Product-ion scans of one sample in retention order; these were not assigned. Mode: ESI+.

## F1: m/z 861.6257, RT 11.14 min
95.088|48 133.087|115 144.078|61 165.091|481 166.093|109
177.113|60 179.108|58 179.175|29 195.121|28 245.228|86
246.227|29 263.235|148 307.262|999 308.266|173 309.276|61
429.382|47 430.386|27 441.372|116 442.377|80 443.390|54
444.389|37 494.270|53 494.766|32 581.358|42 591.446|30
625.381|56 701.400|48 763.859|29 765.502|85 766.005|71
766.505|36 833.480|34 857.728|68 858.603|29 858.767|126
859.764|85

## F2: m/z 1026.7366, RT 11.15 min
89.060|37 109.102|24 123.117|23 133.086|128 161.132|22
163.147|20 177.112|74 195.124|64 239.148|54 245.226|55
263.236|142 264.242|25 283.172|38 283.262|23 307.264|999
308.268|180 309.275|89 310.285|22 327.201|26 351.293|24
525.374|22 569.314|23 789.451|24 822.612|21 865.630|22
1024.377|21 1026.749|65

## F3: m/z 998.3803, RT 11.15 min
89.061|57 95.086|27 123.116|22 133.087|114 135.117|35
137.132|27 147.118|29 163.150|22 177.113|69 195.122|30
239.149|40 245.227|70 263.239|169 283.176|49 284.194|23
307.207|21 307.263|999 308.265|184 309.275|89 311.294|21
327.205|36 351.286|27 585.398|21 629.426|25 821.617|23
865.633|28 909.674|26 994.731|42 995.037|22 995.217|38
995.367|20 995.712|50 996.227|27 996.749|187

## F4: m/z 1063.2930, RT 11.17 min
89.059|27 109.101|26 121.101|21 133.085|98 149.132|31
151.099|23 165.164|21 177.113|46 195.125|38 239.150|43
245.225|115 246.227|22 263.237|240 264.240|51 281.251|33
283.175|38 283.265|30 289.251|22 307.263|999 308.266|280
309.278|80 310.281|21 351.285|21 601.490|22 613.431|33
613.934|31 919.598|79 920.603|27 963.626|27 1059.051|26
1059.397|39 1059.727|64 1060.069|26 1060.773|33 1061.771|39
1063.290|644

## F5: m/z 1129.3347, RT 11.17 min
89.061|27 95.087|22 133.086|77 147.115|20 151.093|23
163.151|26 165.129|26 165.164|30 177.113|56 195.127|27
239.149|50 245.228|92 246.226|27 263.237|181 264.240|42
281.248|45 282.249|28 283.176|32 289.253|25 307.263|999
308.267|243 309.274|64 310.283|21 311.296|37 657.958|21
787.521|27 875.572|25 1007.645|55 1008.647|22 1126.424|20
1127.822|42 1129.331|699

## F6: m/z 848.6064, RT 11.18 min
89.061|49 121.101|24 133.086|78 144.075|24 147.113|27
151.148|31 165.090|40 166.090|38 177.115|32 179.146|23
188.102|43 195.126|28 232.130|28 245.225|67 263.237|109
289.257|27 307.263|999 308.265|317 309.278|49 450.242|56
559.348|29 569.308|36 581.859|28 603.362|35 657.362|24
721.473|34 721.978|51 743.493|37 749.188|25 821.613|28
833.470|76 834.469|60 848.602|478

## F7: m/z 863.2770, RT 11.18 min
89.060|39 109.102|24 133.086|122 137.132|24 144.077|51
165.092|77 166.092|46 177.111|52 195.128|26 210.113|25
239.151|28 245.225|87 263.237|136 264.240|32 307.263|999
308.265|227 309.270|58 442.377|23 457.355|35 494.773|29
581.357|44 581.864|25 625.378|42 701.389|28 745.415|26
765.505|55 766.005|85 766.511|29 789.414|24 789.464|23
833.480|43 834.476|23 859.770|51 860.778|26 861.617|22
863.278|458

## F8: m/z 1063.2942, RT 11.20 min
89.061|27 95.085|30 109.104|22 123.115|22 125.134|23
133.087|117 137.133|31 151.098|26 165.126|24 177.111|45
195.122|23 239.150|39 245.226|123 263.237|204 264.239|47
281.248|37 283.176|33 283.259|23 307.262|999 308.266|209
309.275|74 351.291|24 393.210|22 613.428|25 613.930|24
919.603|74 920.606|35 963.615|32 964.623|29 1059.067|25
1059.394|43 1059.745|59 1060.772|42 1061.275|31 1061.767|33
1063.294|558

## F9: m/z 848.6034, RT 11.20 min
67.056|25 89.061|53 109.102|45 133.086|113 151.146|25
165.089|35 166.089|30 175.146|29 177.109|33 188.102|42
193.156|29 195.122|25 245.231|86 263.237|97 307.263|999
308.267|251 309.274|64 351.285|26 450.241|39 472.258|56
569.311|31 581.357|56 581.864|34 613.350|40 657.364|37
701.400|35 721.473|64 721.976|27 743.487|25 743.996|48
745.413|27 759.578|26 790.460|28 833.463|79 834.460|34
848.601|498

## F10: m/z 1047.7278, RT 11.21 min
89.061|26 109.102|21 133.085|130 147.115|23 161.134|34
163.148|23 177.112|65 195.123|29 221.139|20 239.149|69
245.227|109 263.238|171 283.176|37 283.263|45 289.253|31
307.263|999 308.266|208 309.274|72 311.293|26 905.048|22
919.600|34 1043.719|92 1044.061|132 1044.385|102 1044.720|79
1045.053|45 1045.400|32 1045.720|24

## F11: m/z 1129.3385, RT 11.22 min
83.087|23 89.063|30 133.086|92 163.148|22 165.163|26
177.115|50 179.142|24 179.178|29 195.120|38 221.137|25
239.152|41 245.224|79 263.237|171 264.241|48 281.248|31
283.176|33 306.210|26 307.263|999 308.265|203 309.275|52
613.341|22 657.456|20 699.462|21 787.513|24 919.591|28
1007.651|78 1008.653|33 1073.404|21 1126.355|21 1126.779|39
1127.309|33 1127.791|42 1129.334|760

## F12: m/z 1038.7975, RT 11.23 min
89.061|26 109.102|32 133.086|141 135.115|22 149.133|26
163.147|22 177.113|46 179.142|22 179.179|21 195.123|53
239.149|76 245.224|70 263.236|143 264.240|31 283.175|61
283.260|23 289.253|29 307.263|999 308.267|214 309.277|94
311.295|39 327.200|22 351.297|27 503.363|27 525.380|29
525.886|28 585.402|22 743.492|26 821.603|21 865.639|22
1034.718|76 1035.047|100 1035.373|84 1035.714|72 1036.061|56
1036.367|23

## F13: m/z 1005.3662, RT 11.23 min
89.060|70 95.086|35 109.101|22 121.103|24 133.086|160
137.131|32 144.076|25 147.116|37 149.132|30 151.149|22
165.164|21 175.096|23 175.146|24 177.110|55 189.164|21
195.121|29 239.152|44 245.227|89 246.229|33 263.237|191
264.240|48 283.174|63 283.263|50 284.180|21 289.254|23
307.264|999 308.268|212 309.272|95 327.204|49 351.286|33
371.231|31 481.260|22 729.397|26 839.008|23 1003.732|97
1005.360|253

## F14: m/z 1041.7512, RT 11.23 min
89.061|59 109.102|24 123.118|24 133.085|155 151.096|26
161.135|31 165.125|31 175.149|26 177.112|65 179.146|22
179.176|27 193.162|29 195.123|58 239.151|61 245.226|102
246.227|24 263.235|116 264.240|46 283.172|52 307.263|999
308.266|243 309.276|82 311.291|29 327.201|24 351.299|22
503.365|29 525.377|54 541.366|23 569.317|24 743.497|24
787.520|22 971.600|25 1038.725|34 1038.764|37 1039.264|39
1039.766|60

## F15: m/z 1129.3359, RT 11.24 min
89.060|44 95.085|27 123.116|20 133.087|64 149.133|23
177.110|28 189.162|21 193.158|26 195.124|33 239.149|40
245.226|149 263.237|205 264.239|23 281.247|53 283.173|34
305.247|20 307.263|999 308.266|204 309.275|74 327.202|22
569.313|24 657.452|20 831.538|26 875.568|35 963.620|26
1007.650|44 1008.657|55 1009.652|20 1126.818|43 1127.325|28
1127.799|40 1129.331|681

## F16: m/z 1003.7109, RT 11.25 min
81.069|21 89.060|38 95.088|26 109.103|28 123.118|24
133.087|149 149.132|28 161.134|27 177.113|89 179.178|21
195.122|57 239.145|44 245.226|85 263.235|208 264.237|38
281.245|23 283.175|50 283.266|21 306.211|22 307.263|999
308.266|218 309.277|111 310.282|51 327.199|44 333.274|21
585.394|22 745.419|34 821.626|26 999.326|21 999.694|125
1000.028|194 1000.361|134 1000.697|115 1001.027|51 1001.373|27
1001.692|24

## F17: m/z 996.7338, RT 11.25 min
89.062|27 95.086|31 109.101|40 121.101|31 123.118|28
133.086|127 137.133|46 151.097|25 161.130|22 175.148|37
177.116|83 195.125|66 221.136|22 239.149|45 245.227|84
246.229|41 263.237|197 264.240|21 283.176|42 283.268|41
307.263|999 308.266|254 309.276|126 310.281|23 311.290|34
327.201|44 351.287|25 865.637|41 882.535|23 953.695|34
954.693|25 994.717|59 995.037|27 995.233|55

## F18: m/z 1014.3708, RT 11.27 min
89.061|34 95.086|28 109.101|30 133.086|134 151.148|24
177.112|68 195.123|39 239.149|65 245.226|73 263.237|111
264.237|21 283.175|34 307.263|999 308.267|167 309.277|111
327.201|38 351.289|20 525.290|21 585.398|21 629.428|20
821.617|35 865.639|40 909.662|27 927.067|27 1010.709|24
1014.365|238

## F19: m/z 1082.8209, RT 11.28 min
89.061|51 109.104|28 123.117|35 133.085|161 151.098|38
151.148|23 163.148|24 177.112|50 195.124|71 239.150|46
245.226|81 263.236|151 264.243|22 283.175|35 305.254|24
307.263|999 308.265|177 309.278|105 310.286|21 311.294|34
333.272|20 351.288|40 831.545|28 963.627|57 964.632|42
1008.649|20 1078.735|42 1079.070|89 1079.404|38 1079.742|46

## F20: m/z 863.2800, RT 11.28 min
89.062|46 95.087|59 123.114|27 133.086|98 147.116|36
149.136|28 165.092|84 165.162|47 166.091|63 177.114|60
195.123|27 245.228|57 263.239|100 264.243|33 307.263|999
308.268|207 309.272|36 442.376|28 494.271|62 494.762|30
569.320|27 581.357|75 581.863|48 625.383|42 701.396|40
745.428|28 746.427|31 765.499|95 766.005|80 766.497|50
789.456|46 833.476|42 859.766|74 860.775|49 861.596|41
863.279|600

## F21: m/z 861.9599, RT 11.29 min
89.059|46 95.085|55 133.086|91 165.090|240 165.131|25
166.093|68 177.112|45 188.106|27 205.123|26 245.225|58
263.235|84 264.237|27 307.263|999 308.265|202 309.274|30
437.228|22 441.374|65 442.375|38 444.388|37 494.271|43
494.776|29 581.356|35 625.886|36 701.393|30 763.865|27
765.503|100 766.007|95 766.511|32 789.440|42 790.449|33
833.474|22 858.614|29 858.765|91 859.085|63 859.768|67

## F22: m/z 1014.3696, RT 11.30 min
89.061|33 109.102|31 133.086|107 147.117|31 149.137|28
163.148|28 165.127|20 175.149|26 177.113|74 195.122|49
221.135|23 239.149|48 245.226|111 263.237|179 264.240|27
283.174|43 283.267|23 307.263|999 308.267|247 309.275|86
310.277|25 327.201|25 585.396|28 629.427|21 794.488|30
816.491|21 821.613|29 838.508|21 865.634|52 866.648|27
909.667|43 926.556|27 927.070|31 953.690|20 1012.720|23
1014.369|258

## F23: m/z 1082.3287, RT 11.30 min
89.061|58 111.118|22 133.086|91 149.132|24 151.098|42
161.130|23 163.146|24 177.112|67 195.124|73 239.148|40
245.227|98 263.240|191 264.240|53 281.246|31 283.176|59
289.246|23 307.263|999 308.267|231 309.278|92 311.294|23
327.204|58 351.291|46 547.389|22 635.445|31 635.953|24
831.546|34 963.625|50 964.626|27 1007.657|26 1028.378|24
1078.399|31 1078.740|85 1079.074|96 1079.406|90 1079.738|57
1080.072|42

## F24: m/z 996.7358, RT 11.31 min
89.061|36 109.103|52 111.120|24 133.085|130 165.089|22
177.111|73 195.122|51 221.145|21 239.147|55 245.226|65
263.236|135 264.241|30 283.174|50 289.256|27 307.263|999
308.267|232 309.276|84 310.282|22 327.199|23 333.278|24
351.285|20 371.228|34 541.374|24 585.397|30 821.617|26
865.635|39 866.647|24 909.678|32 910.668|22 953.698|22
993.356|27 993.686|26 994.721|46 995.209|51 996.745|150

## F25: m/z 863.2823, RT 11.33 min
81.073|58 89.060|29 123.116|31 133.086|98 137.131|30
144.075|37 147.117|29 161.132|34 163.148|29 165.090|89
166.092|65 177.112|40 195.122|48 239.152|31 245.230|53
263.238|106 307.264|999 308.268|244 309.273|54 437.319|28
494.272|63 559.346|32 581.360|86 581.867|49 625.388|41
670.453|43 745.424|33 765.505|128 766.009|106 766.510|63
767.017|41 789.450|50 833.474|29 859.777|45 861.618|41
863.280|552

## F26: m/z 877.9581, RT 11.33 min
81.070|39 95.085|35 97.100|26 123.118|25 133.087|77
163.148|26 165.091|66 166.092|44 179.144|30 195.124|43
239.146|28 245.225|65 263.236|116 307.263|999 308.268|197
309.277|63 451.356|119 452.357|65 516.280|67 516.788|29
581.366|32 603.369|35 603.880|35 604.379|26 647.895|33
701.391|26 743.492|40 744.001|30 765.497|26 787.522|83
788.030|70 788.521|72 789.015|34 789.441|49 833.476|43
877.955|514

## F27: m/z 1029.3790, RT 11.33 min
89.061|28 95.086|27 109.102|31 133.086|128 137.132|37
147.118|34 151.095|26 161.135|26 177.110|33 195.121|71
239.148|69 245.228|104 263.237|167 264.242|30 283.175|64
283.262|35 307.263|999 308.265|227 309.278|140 310.283|40
327.199|24 525.290|25 569.318|23 821.622|31 822.615|39
860.524|28 865.635|46 882.535|24 905.050|24 948.581|27
1025.747|71 1026.248|85 1026.752|70 1027.252|43 1027.759|24
1029.379|215

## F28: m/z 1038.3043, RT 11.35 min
89.061|62 109.105|31 133.085|116 137.131|23 147.116|29
149.132|21 151.096|21 151.147|21 163.147|22 175.149|32
177.112|67 195.124|66 239.150|47 245.226|79 263.236|136
283.173|37 289.252|26 307.263|999 308.267|235 309.279|87
310.284|22 311.297|25 333.276|24 351.288|48 503.369|23
503.865|22 525.377|22 743.495|21 831.537|26 970.582|22
1034.386|48 1034.715|118 1035.051|169 1035.376|104 1035.714|59
1036.044|44

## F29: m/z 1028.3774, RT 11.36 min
89.061|39 133.086|101 137.131|24 151.148|21 177.114|52
195.124|29 207.174|26 221.137|22 239.148|51 245.225|92
246.230|23 263.236|153 264.237|35 283.175|42 283.263|26
307.263|999 308.265|207 309.277|107 310.282|24 327.202|26
333.277|21 351.291|46 439.341|21 831.548|26 838.515|23
839.012|24 860.522|28 865.641|25 866.638|24 1024.726|32
1025.747|94 1026.250|107 1026.747|59 1028.371|102

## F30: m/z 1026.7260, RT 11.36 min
89.061|45 123.115|21 133.086|147 137.132|24 161.134|25
166.089|24 177.111|70 195.120|57 239.149|69 245.228|92
246.232|27 263.237|210 264.244|22 283.175|44 283.268|24
307.264|999 308.267|182 309.282|69 310.280|21 311.285|25
327.205|28 333.280|26 525.287|24 789.446|35 821.605|29
838.503|24 865.641|32 909.652|23 948.584|24 949.073|36
1023.699|36 1024.041|43 1024.378|34 1024.667|25 1024.724|34
1025.022|25

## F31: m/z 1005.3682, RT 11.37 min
81.071|30 89.060|32 133.085|124 135.116|22 137.132|21
147.119|20 163.148|31 166.091|44 175.148|27 177.113|97
195.120|34 239.149|47 245.227|132 246.228|21 263.235|211
264.243|36 283.171|30 283.264|20 289.253|24 307.216|38
307.262|999 308.265|192 309.278|107 311.292|22 327.200|51
351.287|40 369.301|23 569.316|27 787.538|23 821.614|28
860.520|26 865.651|21 1003.732|124 1005.360|157

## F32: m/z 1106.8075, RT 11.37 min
95.089|25 109.099|31 133.086|106 151.150|28 165.097|23
175.149|26 177.114|69 188.102|29 195.121|41 210.118|27
221.136|26 245.225|140 246.233|21 263.234|172 283.172|52
283.261|38 307.192|21 307.264|999 308.266|216 309.280|45
327.205|22 351.295|30 371.232|23 613.425|26 787.524|33
875.570|21 919.602|22 1102.423|30 1102.754|22 1103.089|49
1103.430|55 1103.756|48 1104.098|32 1104.785|41 1105.296|56
1106.816|314

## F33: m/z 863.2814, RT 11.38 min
81.072|29 89.060|29 133.084|53 144.081|39 149.134|37
163.150|31 165.092|56 166.092|66 177.113|52 195.121|34
245.230|71 263.236|140 264.238|36 307.263|999 308.266|267
309.271|83 450.239|33 479.335|29 494.271|101 494.773|32
581.345|39 581.855|39 613.352|29 625.388|30 625.896|39
745.421|42 763.871|34 765.507|119 766.010|102 789.452|30
821.602|31 833.467|53 859.760|63 860.789|49 861.591|29
863.278|538

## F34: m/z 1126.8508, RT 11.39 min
89.061|26 95.088|33 109.100|22 133.087|89 134.089|25
149.136|36 151.115|23 161.132|36 177.113|67 179.144|43
195.121|35 239.149|39 245.226|76 263.236|191 264.242|49
281.245|73 283.177|37 307.264|999 308.265|281 309.275|76
311.294|38 325.271|20 333.279|24 351.290|35 439.346|22
481.264|25 831.550|32 875.570|38 919.599|20 963.657|24
1007.646|67 1008.641|27 1051.680|23 1123.099|42 1123.433|28

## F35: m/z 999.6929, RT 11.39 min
89.061|38 95.087|27 109.102|34 133.086|152 151.114|29
151.150|27 163.148|24 165.163|24 166.091|28 177.112|118
195.123|24 239.149|43 245.226|117 263.236|142 264.239|28
283.177|40 283.260|28 307.262|999 308.267|233 309.276|92
327.195|31 629.417|23 745.435|23 860.527|25 865.635|36
882.527|22 909.652|29 995.696|28 996.022|26 996.240|23
996.344|22 996.663|35 996.747|159 997.252|201 997.747|147
999.691|281

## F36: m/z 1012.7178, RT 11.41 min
89.061|53 95.085|33 109.099|25 133.087|135 137.133|27
161.132|32 163.145|31 165.164|21 166.091|22 177.112|78
195.123|47 239.147|54 245.227|66 246.229|25 263.237|132
264.240|22 283.173|58 289.253|29 307.263|999 308.266|184
309.276|83 311.293|24 327.199|30 333.281|22 371.230|31
821.610|32 865.623|44 866.631|30 909.665|46 926.540|26
927.060|22 1009.357|23 1009.693|23 1010.038|22 1010.732|24

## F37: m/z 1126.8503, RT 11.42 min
81.071|30 89.061|41 95.086|30 111.117|22 133.086|79
149.131|21 151.109|29 163.149|25 177.113|63 195.120|43
239.149|66 245.226|90 246.234|30 263.237|172 264.237|37
281.249|46 282.246|20 283.174|25 307.263|999 308.267|261
309.274|65 311.293|29 351.289|30 657.456|20 657.959|20
875.581|24 963.625|21 1007.653|55 1008.656|36 1009.654|21
1122.773|27 1123.109|49 1123.435|33 1123.764|30

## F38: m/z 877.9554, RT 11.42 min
89.059|52 109.099|24 133.085|104 135.117|24 165.090|77
166.093|49 175.148|39 177.113|28 195.121|49 245.225|37
263.238|116 264.240|25 283.175|27 307.263|999 308.267|232
309.276|60 429.374|28 450.248|31 451.353|119 452.358|51
516.283|51 516.784|26 559.852|26 603.375|77 603.881|44
647.394|30 647.899|26 721.471|24 743.488|34 787.520|99
788.017|81 788.513|42 789.443|49 833.472|34 876.075|27
877.956|514

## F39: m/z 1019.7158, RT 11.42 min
89.061|90 95.086|25 97.103|28 123.117|38 133.086|148
151.101|28 163.147|23 177.115|72 195.119|38 221.140|23
239.148|36 245.227|109 263.237|163 283.175|38 283.261|33
289.251|21 305.248|32 307.209|22 307.263|999 308.267|187
309.275|78 351.288|35 369.298|24 459.272|22 569.316|21
585.393|25 861.022|22 866.646|22 1015.369|23 1015.709|34
1016.049|34 1016.738|79 1017.235|67 1017.662|21 1017.747|56
1019.706|178

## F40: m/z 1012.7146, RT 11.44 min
89.060|47 109.100|23 123.116|37 133.086|107 135.118|30
137.132|31 177.111|77 179.143|26 195.121|39 221.143|27
239.147|65 245.227|68 246.228|34 263.236|179 264.240|32
283.176|47 289.253|25 307.263|999 308.266|213 309.277|77
311.292|23 325.272|32 327.199|52 569.306|24 673.451|23
821.618|44 865.639|57 904.552|23 909.664|34 926.555|22
927.071|31 953.687|30 1009.380|22 1009.727|24 1010.030|29
1010.704|40

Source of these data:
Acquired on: maXis
Method: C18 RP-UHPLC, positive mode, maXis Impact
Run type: blank
Dataset: GFOP - Food - Plate8 normalLQ
Keywords: Global FoodOmics, GFOP, food, beverage, liquid, metabolome
